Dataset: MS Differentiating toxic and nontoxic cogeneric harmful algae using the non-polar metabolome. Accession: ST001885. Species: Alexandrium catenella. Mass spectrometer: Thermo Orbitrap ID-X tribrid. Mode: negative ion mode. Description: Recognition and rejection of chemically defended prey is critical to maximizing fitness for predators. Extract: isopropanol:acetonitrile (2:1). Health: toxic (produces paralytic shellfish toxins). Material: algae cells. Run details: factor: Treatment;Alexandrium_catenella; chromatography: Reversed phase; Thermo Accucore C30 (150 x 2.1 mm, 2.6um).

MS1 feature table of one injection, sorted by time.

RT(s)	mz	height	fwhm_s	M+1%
213	549.433	9.7e4	2	-
213	1157.704	8.3e4	4	-
214	751.473	3.4e5	3	-
214	1625.101	2.1e5	3	99
214	1189.636	1.9e5	4	80
214	467.422	1.8e5	3	-
214	1075.637	1.7e5	5	55
214	1111.620	1.2e5	4	-
214	355.321	9.6e4	14	-
214	401.005	8.9e4	4	-
214	933.539	4.1e5	3	56
214	874.536	3.7e5	6	63
214	869.542	3.7e5	3	51
214	1981.264	1.9e5	3	104
214	625.422	1.5e5	3	-
214	861.499	8.8e4	3	-
214	1666.962	8.6e4	10	-
214	933.580	8.3e4	3	60
215	972.604	2.7e5	4	56
215	639.438	2.5e5	3	50
215	894.587	2.1e5	4	68
215	1634.192	2.0e5	3	117
215	1010.658	1.7e5	3	47
215	1764.233	1.5e5	2	93
215	650.500	1.0e5	4	-
215	1851.226	9.2e4	3	170
216	766.524	3.0e5	4	46
216	701.500	1.8e5	13	-
216	764.545	1.5e5	5	51
216	1504.150	1.2e5	3	70
216	1741.138	8.5e4	3	153
216	209.004	8.3e4	7	-
216	842.561	3.0e5	5	45
216	1611.094	1.8e5	4	78
216	970.612	9.5e4	6	70
217	817.514	2.8e5	6	56
217	949.506	3.0e5	6	61
217	905.544	1.9e5	5	56
217	930.632	9.8e4	4	87
218	1149.735	5.4e5	4	63
218	837.499	4.1e5	4	53
218	1061.535	2.2e5	5	60
218	985.507	1.6e5	3	-
218	759.482	1.5e5	5	-
218	804.584	1.2e5	4	51
218	950.537	1.1e5	4	-
218	728.519	1.1e5	13	-
218	883.488	1.1e5	4	60
218	1526.135	1.0e5	3	-
218	1359.843	8.6e4	3	-
219	1633.080	1.8e5	3	115
219	1548.118	1.4e5	3	-
219	806.543	1.2e5	5	56
219	877.512	1.1e5	6	-
219	1051.491	9.4e4	4	78
219	593.082	9.1e4	11	-
219	660.461	3.0e5	5	45
219	813.548	1.9e5	4	50
219	702.503	1.2e5	12	-
219	818.506	1.2e5	3	74
219	810.519	9.7e4	3	-
219	1550.124	8.3e4	3	-
220	696.542	2.4e5	4	42
220	826.533	1.9e5	5	48
220	732.503	1.6e5	6	-
220	433.263	1.2e5	4	-
220	174.956	1.1e5	11	-
220	764.530	1.1e5	3	-
220	1358.840	9.9e4	4	-
220	917.546	8.7e4	3	63
220	777.489	2.2e5	4	62
220	702.471	2.0e5	4	40
220	727.516	1.9e5	12	-
220	662.500	1.7e5	4	42
220	1327.689	1.6e5	4	63
220	823.479	1.4e5	6	-
220	907.535	1.2e5	3	78
220	793.436	9.2e4	3	-
220	683.485	8.3e4	3	-
221	709.501	5.4e5	4	41
221	723.465	3.7e5	3	50
221	722.469	1.2e5	3	-
221	427.021	8.3e4	6	-
221	405.071	1.3e5	6	-
221	601.029	1.2e5	9	-
221	320.998	9.3e4	14	-
222	664.516	3.3e5	7	42
222	293.176	3.2e5	6	16
222	847.569	3.0e5	5	57
222	345.104	2.3e5	9	-
222	1093.303	2.3e5	4	52
222	455.422	2.0e5	3	-
222	897.589	1.9e5	3	44
222	811.498	1.7e5	5	73
222	373.010	1.6e5	19	-
222	159.975	1.6e5	6	-
222	562.447	1.6e5	4	55
222	381.337	1.4e5	3	-
222	479.091	1.4e5	9	-
222	1361.919	1.3e5	3	94
